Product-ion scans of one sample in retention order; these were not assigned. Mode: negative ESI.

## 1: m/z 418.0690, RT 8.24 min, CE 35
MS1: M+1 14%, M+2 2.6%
strong (>30%): 143.0451 128.0341
medium (5-30%): 179.0453 210.0880 160.0065 254.0782 272.0889 74.0234 306.0764 177.0331 146.0449 99.0551 167.0453 153.0660 86.0235 185.0563
weak (<5%): 242.0782 166.0975 145.0608 141.0659 167.0814 197.0561 288.0650 90.0007 181.0609 127.0500

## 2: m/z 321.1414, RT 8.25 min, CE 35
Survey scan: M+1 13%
strong (>30%): 146.0448 128.0341
medium (5-30%): 102.0548
weak (<5%): 131.0814

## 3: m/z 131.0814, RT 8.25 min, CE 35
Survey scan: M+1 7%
strong (>30%): 131.0814
medium (5-30%): 114.0186 113.0346 88.0391
weak (<5%): 70.0286 95.0236 71.0236 72.0077 115.0026 87.0439 83.0601 71.0125 113.0708 111.0190 85.0759 58.0287

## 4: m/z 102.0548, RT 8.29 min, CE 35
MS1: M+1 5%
strong (>30%): 72.0078 74.0234

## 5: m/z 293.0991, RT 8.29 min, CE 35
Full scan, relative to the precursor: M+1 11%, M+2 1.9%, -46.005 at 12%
strong (>30%): 146.0447 128.0340 102.0547

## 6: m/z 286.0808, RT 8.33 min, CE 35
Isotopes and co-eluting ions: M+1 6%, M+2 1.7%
strong (>30%): 110.9841 78.9578 131.0814
medium (5-30%): 174.0875

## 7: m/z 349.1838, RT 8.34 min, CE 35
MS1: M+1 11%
strong (>30%): 131.0814
medium (5-30%): 174.0875

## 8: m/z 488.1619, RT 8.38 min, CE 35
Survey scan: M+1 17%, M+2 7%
strong (>30%): 146.0448
medium (5-30%): 128.0341 102.0548

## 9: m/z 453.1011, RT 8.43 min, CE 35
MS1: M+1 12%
strong (>30%): 110.9841 78.9578

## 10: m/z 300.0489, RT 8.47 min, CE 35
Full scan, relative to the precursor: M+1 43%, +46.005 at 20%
strong (>30%): 78.9578
medium (5-30%): 96.9683
weak (<5%): 300.0489

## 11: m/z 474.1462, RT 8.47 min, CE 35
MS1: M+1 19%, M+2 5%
strong (>30%): 132.0290
medium (5-30%): 88.0391 115.0025

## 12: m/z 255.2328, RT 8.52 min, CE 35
strong (>30%): 255.2328
weak (<5%): 120.9955

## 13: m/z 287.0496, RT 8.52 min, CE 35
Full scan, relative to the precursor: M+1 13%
strong (>30%): 132.0290
medium (5-30%): 172.0092 88.0391 115.0025

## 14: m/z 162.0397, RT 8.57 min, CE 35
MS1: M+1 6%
strong (>30%): 87.0075 162.0398 100.0391
medium (5-30%): 70.0286
weak (<5%): 116.0340 72.0442 88.0109 72.0078

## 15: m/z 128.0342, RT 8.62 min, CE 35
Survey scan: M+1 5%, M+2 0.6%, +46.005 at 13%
strong (>30%): 128.0341
weak (<5%): 82.0285 84.0442

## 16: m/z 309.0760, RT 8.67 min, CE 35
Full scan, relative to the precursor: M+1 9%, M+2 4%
strong (>30%): 134.0269 130.0498 174.0399
medium (5-30%): 100.0391 146.0449 147.0486 98.0234 128.0341 129.0377
weak (<5%): 72.0443 102.0548 201.0586 309.0762 221.0599 70.0286 104.0339 144.0290 86.0234

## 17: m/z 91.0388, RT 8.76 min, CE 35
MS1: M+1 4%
strong (>30%): 59.0126
medium (5-30%): 72.9918 89.0231 58.0048 71.0126 91.0388

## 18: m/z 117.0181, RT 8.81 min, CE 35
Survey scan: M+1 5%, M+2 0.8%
strong (>30%): 73.0282
medium (5-30%): 117.0182 99.0075
weak (<5%): 74.0315

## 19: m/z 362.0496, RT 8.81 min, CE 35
strong (>30%): 96.9684
medium (5-30%): 78.9578 98.9727 168.9898 171.0062 112.0392
weak (<5%): 211.0018

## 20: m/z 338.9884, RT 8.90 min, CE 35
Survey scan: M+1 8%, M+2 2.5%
strong (>30%): 96.9684
medium (5-30%): 78.9578 168.9898

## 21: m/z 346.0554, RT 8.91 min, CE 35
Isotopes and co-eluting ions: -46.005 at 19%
strong (>30%): 78.9578 96.9684
medium (5-30%): 134.0461 150.9786
weak (<5%): 346.0554 211.0008

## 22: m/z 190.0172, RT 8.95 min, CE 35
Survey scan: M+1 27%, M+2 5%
strong (>30%): 111.0076 87.0075
medium (5-30%): 85.0282 113.0426 112.0393 129.0182 68.0492 69.0526
weak (<5%): 57.0333 78.9577 112.0107 96.9681

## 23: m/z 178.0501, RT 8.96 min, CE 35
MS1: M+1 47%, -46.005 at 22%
strong (>30%): 87.0076 135.0553 71.0126 161.0448 109.0396 89.0232 163.0392 59.0126 119.0490
medium (5-30%): 99.0078 85.0283 117.0182 136.0871 135.0638 72.0078 101.0232 95.0240 72.9919 125.0233 113.0231 141.0181 74.0235 93.0336 75.0074 119.0338 100.9864 81.0446 83.0124 143.0444 137.0822 135.0914 136.0772 134.0603 73.0282 159.0290 163.9978

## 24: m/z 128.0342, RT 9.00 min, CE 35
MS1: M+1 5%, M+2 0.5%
strong (>30%): 128.0341
weak (<5%): 82.0285 85.0282 84.0442

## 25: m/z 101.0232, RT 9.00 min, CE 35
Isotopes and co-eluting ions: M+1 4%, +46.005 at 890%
strong (>30%): 74.0234 72.0078
medium (5-30%): 59.0126 60.0078 57.0333

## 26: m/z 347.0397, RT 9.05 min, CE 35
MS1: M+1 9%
strong (>30%): 78.9578 96.9684
medium (5-30%): 135.0301 150.9792
weak (<5%): 347.0399 211.0011 152.0141 138.9792

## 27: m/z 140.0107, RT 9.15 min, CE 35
strong (>30%): 78.9577
medium (5-30%): 96.0442 140.0105
weak (<5%): 78.0336 73.0282

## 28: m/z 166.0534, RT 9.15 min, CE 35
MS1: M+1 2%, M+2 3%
strong (>30%): 80.9639 150.9697 96.9683 71.0125
medium (5-30%): 86.0235 78.9577
weak (<5%): 81.9516

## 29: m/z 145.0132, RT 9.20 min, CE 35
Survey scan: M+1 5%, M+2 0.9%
strong (>30%): 102.0548 101.0232 128.0342
medium (5-30%): 127.0503 73.0282 145.0136 57.0334 101.0707 84.0442
weak (<5%): 102.0268 82.0284 125.0346 109.0394 74.0237

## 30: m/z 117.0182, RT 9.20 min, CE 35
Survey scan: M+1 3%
strong (>30%): 73.0282
medium (5-30%): 117.0182 74.0234 72.0078 99.0075

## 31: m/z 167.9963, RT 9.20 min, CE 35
strong (>30%): 96.9683 78.9577
weak (<5%): 82.9595 127.0500 71.0126 125.0706 128.0345 97.0396

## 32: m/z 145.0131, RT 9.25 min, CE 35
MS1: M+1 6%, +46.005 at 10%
strong (>30%): 103.0581 129.0377 129.0182
medium (5-30%): 102.0548 87.0075 59.0126 85.0282 105.0181 101.0233 104.0589 130.0386
weak (<5%): 120.0655 78.9578 100.0396 75.0075

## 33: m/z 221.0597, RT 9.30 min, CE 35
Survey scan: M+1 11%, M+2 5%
strong (>30%): 134.0270 120.0113
medium (5-30%): 221.0606
weak (<5%): 86.0235 202.8730

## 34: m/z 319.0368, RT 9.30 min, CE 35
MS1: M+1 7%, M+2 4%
strong (>30%): 134.0270 120.0113 221.0599
medium (5-30%): 96.9683 78.9577
weak (<5%): 86.0237

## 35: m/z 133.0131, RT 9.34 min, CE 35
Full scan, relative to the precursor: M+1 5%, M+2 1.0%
strong (>30%): 115.0025 133.0131 71.0126
medium (5-30%): 72.9918 89.0232

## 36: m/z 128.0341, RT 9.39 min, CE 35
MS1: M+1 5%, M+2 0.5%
strong (>30%): 128.0341
weak (<5%): 82.0285 84.0442 119.9949 78.0517

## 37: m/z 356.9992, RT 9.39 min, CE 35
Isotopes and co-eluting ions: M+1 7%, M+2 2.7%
strong (>30%): 96.9684
medium (5-30%): 78.9577 259.0223 138.9791 168.9899
weak (<5%): 241.0118

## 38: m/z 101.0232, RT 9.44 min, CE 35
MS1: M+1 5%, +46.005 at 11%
strong (>30%): 72.0078 74.0235
medium (5-30%): 59.0126 60.0079 57.0333
weak (<5%): 59.0238

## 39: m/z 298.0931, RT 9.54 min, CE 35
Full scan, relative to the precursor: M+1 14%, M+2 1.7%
strong (>30%): 178.0501 134.0600
weak (<5%): 120.0444 116.0494

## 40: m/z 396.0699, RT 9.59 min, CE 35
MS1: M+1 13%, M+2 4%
strong (>30%): 96.9684
medium (5-30%): 78.9578

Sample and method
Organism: Saccharomyces cerevisiae
Instrument: Thermo Q Exactive Orbitrap
This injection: genotype: histone H3 H113N mutant; extract: 80% methanol; medium: yeast Synthetic Complete Medium; material: yeast cells
Project: A pathogenic role for histone H3 copper reductase activity in a yeast model of Friedreich’s Ataxia
